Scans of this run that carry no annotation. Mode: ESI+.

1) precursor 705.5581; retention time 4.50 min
184.0782; 999,
125.0049; 267,
86.1039; 259,
185.0768; 69,
705.5557; 41,
104.1153; 37

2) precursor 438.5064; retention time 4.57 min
438.5066; 999,
172.9608; 110,
85.1093; 81,
136.9358; 75,
228.9811; 53,
190.9579; 51,
214.2547; 46,
272.2822; 46,
154.9455; 36,
121.9650; 33

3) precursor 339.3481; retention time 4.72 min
97.0725; 999,
83.0925; 736,
308.9062; 503,
321.3193; 496,
81.0800; 457,
93.0774; 449,
123.1203; 403,
79.0617; 372,
95.0925; 333,
83.0551; 325

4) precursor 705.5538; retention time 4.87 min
184.0781; 999,
86.1036; 282,
125.0059; 233,
250.2569; 72,
185.0803; 53

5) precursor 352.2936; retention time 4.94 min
184.0806; 999,
264.2734; 913,
82.0728; 893,
125.0057; 631,
86.1024; 590,
96.0893; 500,
81.0767; 348,
184.0462; 288,
80.0571; 278,
98.9919; 252

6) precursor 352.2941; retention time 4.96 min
184.0793; 999,
264.2764; 442,
125.0048; 411,
86.1042; 379,
98.9911; 294,
80.0586; 119,
184.0471; 111,
82.0683; 86,
123.0885; 81,
265.2708; 73

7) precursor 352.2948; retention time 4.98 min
184.0773; 999,
264.2738; 487,
125.0064; 381,
82.0749; 279,
79.0612; 239,
86.1036; 221,
98.9907; 164,
265.2766; 151,
94.0743; 142,
104.1107; 142

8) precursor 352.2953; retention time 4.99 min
184.0772; 999,
86.1040; 711,
264.2727; 665,
125.0023; 622,
98.9914; 476,
82.0737; 338,
265.2720; 258,
296.8485; 142,
104.1218; 138,
218.9096; 127

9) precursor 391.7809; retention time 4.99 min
198.9708; 999,
190.9686; 691,
371.2618; 568,
184.0792; 488,
216.9825; 464,
180.9595; 393,
86.1018; 341,
149.0300; 308,
264.2706; 289,
362.2649; 256

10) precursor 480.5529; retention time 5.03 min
480.5508; 999,
190.9657; 157,
79.0596; 104,
125.0031; 80,
243.9299; 77,
143.9976; 73,
104.1107; 68,
91.0632; 64,
107.0914; 64,
281.1817; 64

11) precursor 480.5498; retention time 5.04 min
480.5518; 999,
210.0322; 69,
136.9334; 67,
140.0659; 61,
137.0075; 57,
432.8450; 51,
131.0078; 49,
184.0775; 48,
186.0795; 48,
172.9448; 46

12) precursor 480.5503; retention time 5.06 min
480.5528; 999,
154.9453; 117,
175.9610; 96,
95.1033; 92,
339.3020; 88,
190.9680; 78,
125.0670; 70,
185.0825; 63,
364.0325; 63,
204.0683; 59

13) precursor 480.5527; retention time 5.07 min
480.5499; 999,
81.0776; 199,
375.9515; 116,
228.9777; 104,
192.9651; 95,
290.8889; 95,
241.9755; 92,
257.2506; 79,
331.2177; 79,
185.0130; 76

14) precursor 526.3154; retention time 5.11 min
98.9908; 999,
184.0786; 363,
88.0470; 334,
155.0140; 276,
86.1045; 263,
93.0751; 173,
341.3078; 157,
387.3095; 157,
354.3046; 141,
84.0870; 116

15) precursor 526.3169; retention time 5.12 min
98.9913; 999,
341.3075; 780,
88.0485; 468,
342.3142; 294,
355.3146; 192,
155.0226; 178,
339.2356; 170,
95.0912; 156,
190.0531; 156,
136.0985; 147

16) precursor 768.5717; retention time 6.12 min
184.0784; 999,
86.1040; 204,
125.0051; 135,
627.5341; 87,
185.0816; 75,
95.0939; 57,
120.9719; 54,
341.3087; 46,
146.9872; 36,
164.0141; 35

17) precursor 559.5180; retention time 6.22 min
559.5181; 999,
95.0919; 63,
93.0784; 55,
225.0490; 49,
87.0471; 45,
373.1030; 45,
197.1165; 40,
301.0374; 40,
236.0991; 38,
284.2905; 38

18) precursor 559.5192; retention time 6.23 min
559.5178; 999,
371.0661; 68,
82.0164; 62,
90.0732; 62,
341.2956; 62,
266.2909; 60,
515.3329; 58,
553.4502; 56,
124.0884; 54,
135.0018; 52

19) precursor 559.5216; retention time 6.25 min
559.5153; 999,
303.9301; 47,
515.3142; 47,
224.1891; 46,
87.0592; 42,
341.8888; 42,
419.2785; 42,
514.3721; 42,
307.1097; 36,
554.5694; 35

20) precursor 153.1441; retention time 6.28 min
153.1450; 999,
96.0855; 190,
107.0607; 102

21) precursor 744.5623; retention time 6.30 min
184.0780; 999,
603.5341; 214,
125.0053; 212,
86.1039; 211,
81.0785; 104,
604.5416; 70,
93.0745; 60,
83.0920; 56,
185.0827; 41,
109.1108; 35

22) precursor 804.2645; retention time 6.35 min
184.0773; 999,
86.1041; 390,
125.0057; 280,
146.9863; 221,
264.2713; 161,
81.0759; 79,
87.1070; 79,
265.2728; 63,
95.0933; 47,
603.5479; 46

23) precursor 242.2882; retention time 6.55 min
242.2890; 999,
169.8103; 145,
77.0097; 110,
85.1106; 110,
100.1176; 110,
225.1107; 110,
108.9985; 106,
135.0824; 83,
157.0677; 83,
223.1288; 83

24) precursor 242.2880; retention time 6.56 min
242.2876; 999,
129.0534; 222,
113.0210; 122,
111.0465; 115,
85.1106; 100,
205.1170; 90,
145.0422; 86,
119.0325; 82,
128.9548; 82,
224.1689; 79

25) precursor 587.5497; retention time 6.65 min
587.5503; 999,
282.2859; 181,
283.2888; 123,
97.1083; 65,
223.7846; 60,
191.1114; 56,
387.6957; 54,
98.9108; 52,
520.3404; 50,
242.2791; 47

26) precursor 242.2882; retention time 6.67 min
242.2878; 999,
129.0578; 329,
85.1083; 119,
223.1774; 115,
80.0561; 103,
238.2777; 91,
147.0393; 87,
133.0271; 83,
115.0163; 75,
135.0278; 75

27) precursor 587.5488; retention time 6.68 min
587.5505; 999,
284.2891; 172,
282.3012; 119,
283.2894; 106,
265.2784; 85,
82.0637; 79,
329.3206; 74,
259.1698; 71,
301.3017; 71,
311.3335; 71

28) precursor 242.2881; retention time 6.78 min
242.2878; 999,
160.0899; 101,
133.0306; 65,
111.0323; 58,
129.0484; 58

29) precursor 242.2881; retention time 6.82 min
242.2867; 999,
129.0526; 182,
113.0212; 133,
107.0910; 84,
186.0699; 68

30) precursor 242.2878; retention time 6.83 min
242.2901; 999,
129.0556; 209,
145.0483; 109,
85.1055; 106,
143.0646; 100,
152.0448; 87,
81.0771; 64,
143.1595; 61,
223.1645; 61,
131.0337; 55

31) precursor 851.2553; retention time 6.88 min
299.0648; 999,
91.0637; 551,
355.0745; 541,
285.0127; 500,
225.0483; 407,
167.0605; 310,
300.0646; 279,
223.0663; 194,
227.0459; 186,
226.0474; 170

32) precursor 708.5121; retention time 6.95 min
327.0797; 999,
495.2667; 822,
383.1422; 773,
439.2057; 680,
607.3939; 408,
551.3304; 376,
663.4554; 324,
251.0512; 307,
496.2684; 254,
440.2087; 227

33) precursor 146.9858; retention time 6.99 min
123.9702; 999,
133.9674; 139,
100.1169; 128,
124.9817; 72,
128.0570; 67,
122.9786; 63,
104.9655; 56,
110.9517; 56,
117.0585; 53,
146.9859; 46

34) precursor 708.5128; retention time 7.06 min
495.2670; 999,
439.2059; 918,
327.0805; 760,
383.1428; 683,
551.3293; 532,
607.3928; 482,
496.2718; 273,
663.4556; 264,
251.0509; 260,
440.2081; 229

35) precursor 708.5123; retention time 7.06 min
495.2671; 999,
439.2046; 874,
327.0807; 795,
383.1432; 734,
607.3915; 589,
551.3307; 492,
251.0493; 344,
496.2699; 324,
663.4565; 301,
440.2093; 229

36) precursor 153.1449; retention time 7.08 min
153.1452; 999,
126.0726; 184,
96.0880; 121,
111.0750; 118,
94.0545; 114,
95.0671; 114,
81.0399; 106,
124.1172; 94,
111.0941; 90,
110.0421; 82

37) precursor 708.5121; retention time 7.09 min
495.2672; 999,
327.0809; 933,
439.2053; 892,
383.1423; 833,
551.3286; 498,
607.3890; 450,
251.0500; 346,
496.2698; 330,
663.4548; 256,
440.2054; 233

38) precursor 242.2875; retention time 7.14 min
242.2862; 999,
129.0545; 427,
95.0106; 122,
85.1083; 104,
108.0628; 93,
167.1204; 80,
136.0962; 72,
186.0777; 62,
145.0482; 57,
147.0341; 54

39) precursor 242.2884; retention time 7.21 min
242.2904; 999,
129.0559; 234,
113.0202; 171,
112.0492; 129,
225.1430; 129,
85.1138; 112,
145.0486; 112,
227.1526; 87,
147.0534; 84,
95.0669; 80

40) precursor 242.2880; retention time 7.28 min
242.2872; 999,
129.0516; 240,
113.0226; 147,
114.0219; 111,
145.0468; 103,
160.0945; 59

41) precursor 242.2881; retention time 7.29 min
242.2874; 999,
129.0549; 156,
113.0231; 72,
106.9590; 70,
213.1189; 70,
85.1016; 67,
145.1101; 62,
147.0473; 51,
95.0140; 48,
223.1605; 48

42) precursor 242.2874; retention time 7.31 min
242.2867; 999,
129.0544; 198,
160.0876; 86,
113.0221; 77,
115.0201; 68,
147.0418; 63,
80.0581; 51,
85.1050; 49,
226.0977; 47,
95.0184; 42

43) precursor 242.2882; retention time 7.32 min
242.2881; 999,
129.0550; 201,
95.0149; 155,
217.8513; 150,
113.0251; 138,
116.0586; 117,
145.0482; 100,
147.0286; 75,
223.1666; 54

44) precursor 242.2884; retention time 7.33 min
242.2889; 999,
97.0186; 113,
141.0745; 102,
113.0255; 95,
85.1040; 67,
227.1453; 67,
119.0945; 64,
119.0675; 42

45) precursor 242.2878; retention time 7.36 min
242.2879; 999,
85.1089; 182,
79.0282; 101,
147.0444; 65,
145.0461; 60,
111.0442; 57,
168.0578; 57,
226.1420; 47

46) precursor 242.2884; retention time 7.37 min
242.2890; 999,
129.0545; 306,
85.1085; 254,
95.0131; 215,
229.8183; 164,
76.9947; 142,
225.1421; 108,
127.0286; 52

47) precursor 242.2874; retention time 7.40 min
242.2872; 999,
129.0544; 132,
157.0609; 104,
160.0937; 83,
223.1629; 75,
155.0457; 73,
85.1097; 67,
163.0844; 60,
123.0858; 52,
212.2433; 49

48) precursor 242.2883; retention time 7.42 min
242.2884; 999,
129.0553; 194,
120.0341; 138,
81.0084; 87,
133.0207; 79,
109.0804; 59,
145.0540; 59,
85.1097; 45,
115.0159; 39,
168.1620; 37

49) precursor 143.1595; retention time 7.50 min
121.9722; 999,
100.1199; 462,
84.0539; 126,
123.1362; 105,
131.9713; 67

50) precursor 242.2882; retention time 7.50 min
242.2872; 999,
129.0528; 202,
129.0776; 79,
186.0964; 79,
223.1678; 79,
85.1068; 76,
130.0610; 76,
113.0233; 73,
99.0689; 59,
175.0385; 59

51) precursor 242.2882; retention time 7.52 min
242.2869; 999,
129.0524; 226,
114.0264; 177,
85.1093; 112,
110.1089; 90,
145.1245; 74,
130.0371; 65,
131.0164; 65,
224.1673; 50,
133.0304; 40

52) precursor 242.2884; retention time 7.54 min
242.2867; 999,
129.0523; 272,
113.0219; 134,
79.0629; 83,
207.1334; 67,
160.0905; 59,
158.0762; 51

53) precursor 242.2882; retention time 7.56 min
242.2893; 999,
113.0241; 177,
145.0439; 91,
77.0142; 74,
183.0700; 74,
112.9908; 59,
129.0422; 56,
147.0410; 56

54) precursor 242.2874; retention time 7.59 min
242.2860; 999,
152.0791; 140,
111.0426; 103,
126.1331; 90

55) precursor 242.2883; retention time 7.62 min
242.2901; 999,
113.0237; 219,
145.0459; 191,
97.1073; 124,
95.0943; 120,
158.0750; 102,
115.0168; 99,
95.0129; 92,
102.0197; 88,
100.1197; 85

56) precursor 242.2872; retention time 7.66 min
242.2868; 999,
129.0551; 188,
158.0820; 83,
115.0164; 75,
106.0597; 58,
111.0421; 58,
160.0910; 58,
201.1386; 58,
113.0387; 47,
169.0630; 33

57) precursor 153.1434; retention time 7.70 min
153.1425; 999,
138.9290; 130,
125.1132; 116,
114.0991; 88,
94.0486; 71,
124.0938; 62,
135.0963; 57,
96.0891; 51

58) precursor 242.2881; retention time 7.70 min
242.2862; 999,
145.0446; 108,
115.0107; 96,
224.1847; 86,
85.1084; 83,
101.1167; 83,
91.0634; 65,
111.0450; 62,
129.0531; 59,
112.0830; 52

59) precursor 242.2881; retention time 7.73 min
242.2872; 999,
129.0524; 210,
111.0416; 163,
114.0277; 98,
85.1055; 95,
109.1072; 95,
113.0223; 67,
77.0121; 65,
205.1608; 56,
119.0646; 48

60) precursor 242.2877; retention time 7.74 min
242.2895; 999,
129.0522; 188,
175.1270; 113,
127.0366; 96,
127.1025; 96,
225.1132; 96,
85.1104; 89,
130.0542; 82,
102.0246; 79,
113.0152; 72

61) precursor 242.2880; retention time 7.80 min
242.2863; 999,
77.0150; 102,
222.9106; 93,
186.0749; 87,
98.1078; 81,
120.0243; 81,
140.1105; 72,
224.0697; 66,
201.1324; 63,
129.0550; 48

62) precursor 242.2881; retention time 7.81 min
242.2851; 999,
111.0413; 214,
129.0512; 131,
85.1062; 121,
113.0205; 110,
121.0824; 96,
82.0725; 90,
226.1027; 90,
153.0989; 79,
121.0246; 76

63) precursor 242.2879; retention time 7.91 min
242.2866; 999,
129.0484; 154,
95.0209; 107,
223.1711; 101,
96.0104; 94,
160.0925; 90

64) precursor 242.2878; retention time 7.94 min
242.2862; 999,
85.1091; 230,
129.0525; 164,
106.0780; 105,
134.0838; 105,
145.0543; 99,
112.0454; 95,
158.0552; 92,
81.0788; 89,
108.0968; 85

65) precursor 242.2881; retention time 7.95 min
242.2885; 999,
85.1080; 154,
129.0514; 135,
117.0574; 113,
81.0768; 86,
101.1268; 81,
131.0349; 81,
115.0101; 78,
147.0390; 78,
113.0232; 65

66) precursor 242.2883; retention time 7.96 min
242.2890; 999,
111.0460; 143,
174.1139; 119,
113.0234; 104,
85.1059; 70,
109.1086; 65,
130.0714; 65,
184.0679; 63,
115.0142; 58,
172.1065; 58

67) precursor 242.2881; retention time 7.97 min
242.2870; 999,
113.0248; 199,
129.0492; 166,
129.0304; 156,
162.0676; 104,
107.0654; 99,
221.1160; 99,
154.0420; 95,
172.0997; 80,
174.0999; 71

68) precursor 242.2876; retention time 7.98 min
242.2875; 999,
173.1212; 83,
78.0136; 77,
129.0559; 65,
169.0841; 65,
160.0970; 62,
162.0725; 46,
147.0396; 43,
79.0251; 40,
95.0962; 37

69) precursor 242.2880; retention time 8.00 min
242.2887; 999,
95.0139; 141,
85.1084; 122,
93.0423; 122,
223.1595; 122,
129.0542; 118,
224.1598; 90,
223.2544; 52

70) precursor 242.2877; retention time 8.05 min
242.2879; 999,
129.0513; 345,
79.0110; 125,
102.1312; 89,
176.0956; 89,
75.0318; 85,
115.0402; 66,
229.1020; 66,
188.1169; 59,
221.1484; 39

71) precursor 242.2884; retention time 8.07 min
242.2887; 999,
84.0944; 78,
108.0761; 66,
111.0418; 57,
83.0941; 54,
223.1727; 50,
158.0866; 33

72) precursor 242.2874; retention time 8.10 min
242.2863; 999,
121.1032; 99,
145.0471; 99,
95.0567; 95,
225.1371; 81,
106.0713; 78,
90.9815; 74,
95.0241; 67,
113.0183; 67,
133.0154; 64

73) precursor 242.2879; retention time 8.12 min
242.2888; 999,
129.0524; 192,
114.9534; 105,
197.1166; 87,
100.1200; 84,
145.0457; 72,
227.1413; 63,
161.1005; 48,
130.0577; 39,
131.0322; 39

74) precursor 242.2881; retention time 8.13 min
242.2897; 999,
129.0530; 159,
133.0262; 75,
154.1198; 57,
131.0340; 50,
160.0916; 50,
225.1499; 50,
223.1725; 45,
143.0772; 42,
185.0848; 40

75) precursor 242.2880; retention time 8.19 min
242.2883; 999,
129.0527; 127,
215.8567; 96,
97.0471; 93,
226.0911; 74,
200.0858; 65,
224.1611; 59

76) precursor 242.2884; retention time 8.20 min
242.2890; 999,
129.0530; 129,
202.0995; 97,
147.0970; 87,
145.0514; 81,
85.1107; 78,
147.0386; 74,
124.0911; 55,
223.1670; 55,
111.0439; 52

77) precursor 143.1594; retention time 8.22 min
121.9725; 999,
91.0723; 124,
131.9674; 105,
114.1284; 102,
100.1164; 92,
143.1568; 92,
85.0838; 88,
98.9584; 88,
97.0794; 79,
86.0672; 46

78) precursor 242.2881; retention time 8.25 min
242.2869; 999,
129.0540; 105,
158.0998; 63,
108.0578; 61,
167.1583; 56,
202.1412; 47,
85.1079; 46,
115.0374; 44,
227.1378; 44,
216.0499; 32

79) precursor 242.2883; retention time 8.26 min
242.2888; 999,
95.0085; 210,
129.0559; 175,
227.0420; 94,
197.8959; 80,
155.0929; 70

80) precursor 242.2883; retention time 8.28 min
242.2898; 999,
113.0223; 107,
121.0795; 98,
129.0510; 77,
95.0224; 74,
197.1106; 74,
131.0334; 71,
94.0344; 53,
223.1801; 47,
184.0914; 39

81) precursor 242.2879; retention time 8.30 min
242.2885; 999,
131.0307; 190,
184.0866; 116,
95.0122; 108,
169.0808; 108,
111.0381; 101,
85.1116; 89,
186.1219; 81,
228.1733; 70,
129.0494; 66

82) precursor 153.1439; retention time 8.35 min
153.1442; 999,
125.1120; 125,
124.0920; 102,
83.0721; 70,
107.0486; 70,
96.0523; 55,
126.0931; 42

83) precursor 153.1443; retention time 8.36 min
153.1437; 999,
96.0875; 148,
125.1105; 145,
110.0935; 142,
112.0639; 93,
95.0643; 68,
97.9208; 45

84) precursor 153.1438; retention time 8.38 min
153.1442; 999,
96.0892; 147,
108.0892; 66,
92.0563; 52,
139.1148; 36

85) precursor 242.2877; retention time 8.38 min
242.2861; 999,
129.0513; 360,
113.0220; 163,
183.1568; 154,
203.0825; 137,
198.1258; 124,
135.0968; 120,
145.0339; 116,
120.0401; 107,
147.0403; 103

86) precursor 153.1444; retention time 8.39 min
153.1428; 999,
96.0891; 166,
125.1145; 114,
82.0737; 92,
110.0659; 92,
137.1096; 53

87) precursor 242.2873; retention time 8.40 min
242.2859; 999,
129.0526; 179,
119.0628; 79,
145.0426; 79,
239.1104; 61,
184.2098; 42,
134.1158; 36

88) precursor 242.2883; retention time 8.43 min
242.2871; 999,
85.1099; 219,
129.0527; 178,
132.0328; 101,
162.0742; 98,
107.0670; 91,
171.0943; 84,
203.0955; 84,
200.2043; 81,
129.0370; 67

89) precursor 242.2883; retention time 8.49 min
242.2850; 999,
111.0419; 117,
223.1606; 109,
75.0335; 102,
108.0736; 94,
171.0913; 90,
90.9864; 83,
176.0698; 72,
145.0447; 68,
92.0628; 64

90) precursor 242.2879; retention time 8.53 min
242.2901; 999,
113.0253; 104,
131.0347; 101,
135.0846; 101,
201.0885; 91,
160.0913; 85,
201.1211; 85,
175.0378; 78,
111.0346; 68,
200.1001; 55

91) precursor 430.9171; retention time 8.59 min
90.9836; 999,
226.9540; 244,
158.9696; 231,
429.2984; 188,
171.0331; 140,
416.2123; 122,
429.2437; 96,
321.1366; 92,
180.8399; 83,
111.0247; 74

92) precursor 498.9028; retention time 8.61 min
90.9847; 999,
87.0522; 351,
226.9557; 347,
158.9700; 185,
300.8874; 157,
184.8875; 148,
163.0047; 125,
241.2792; 125,
495.5795; 120,
148.0107; 106

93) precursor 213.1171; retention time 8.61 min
213.1163; 999,
129.0549; 111,
114.0252; 64,
132.0559; 43,
83.0700; 34

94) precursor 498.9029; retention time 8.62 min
90.9835; 999,
158.9692; 327,
226.9560; 175,
178.9869; 136,
107.0668; 89,
128.0449; 89,
105.0784; 78,
86.1037; 74,
114.0929; 74,
252.8851; 70

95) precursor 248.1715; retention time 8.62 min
124.0936; 999,
148.0915; 203,
125.0974; 119,
83.0688; 107,
107.0668; 84,
165.1204; 74,
174.1102; 72,
149.0950; 66,
204.1430; 62,
80.0571; 57

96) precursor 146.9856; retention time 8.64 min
123.9705; 999,
133.9678; 200,
88.0329; 112,
122.9746; 111,
121.9698; 88,
80.9413; 65,
133.9435; 63,
100.1098; 40

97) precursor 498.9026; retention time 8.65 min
90.9837; 999,
87.0532; 338,
158.9679; 312,
226.9565; 290,
101.0771; 212,
322.8655; 212,
161.1296; 141,
135.0064; 119,
173.0213; 104,
363.8684; 104

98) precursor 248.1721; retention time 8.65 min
124.0928; 999,
148.0922; 119,
125.0938; 114,
83.0693; 101,
165.1202; 33,
107.0677; 31,
108.0751; 31

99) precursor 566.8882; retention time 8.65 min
90.9838; 999,
158.9693; 727,
226.9550; 710,
282.3259; 357,
362.9305; 353,
282.2959; 349,
310.3073; 251,
283.2859; 200,
284.2858; 145,
86.0998; 140

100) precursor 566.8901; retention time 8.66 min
90.9846; 999,
226.9555; 536,
282.2800; 212,
322.8695; 148,
520.5800; 145,
158.9650; 120,
107.0922; 109,
108.0956; 100,
317.1143; 95,
170.1155; 92

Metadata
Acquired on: impact
Preparation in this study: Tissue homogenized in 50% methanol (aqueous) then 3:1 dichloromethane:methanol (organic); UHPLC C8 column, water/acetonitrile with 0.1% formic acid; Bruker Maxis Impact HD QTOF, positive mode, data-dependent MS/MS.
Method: organic extract, LC-MS positive
Run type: pooled QC
Study: Leishmania major ear infection Apr 2017
Tags: cutaneous leishmaniasis, ear
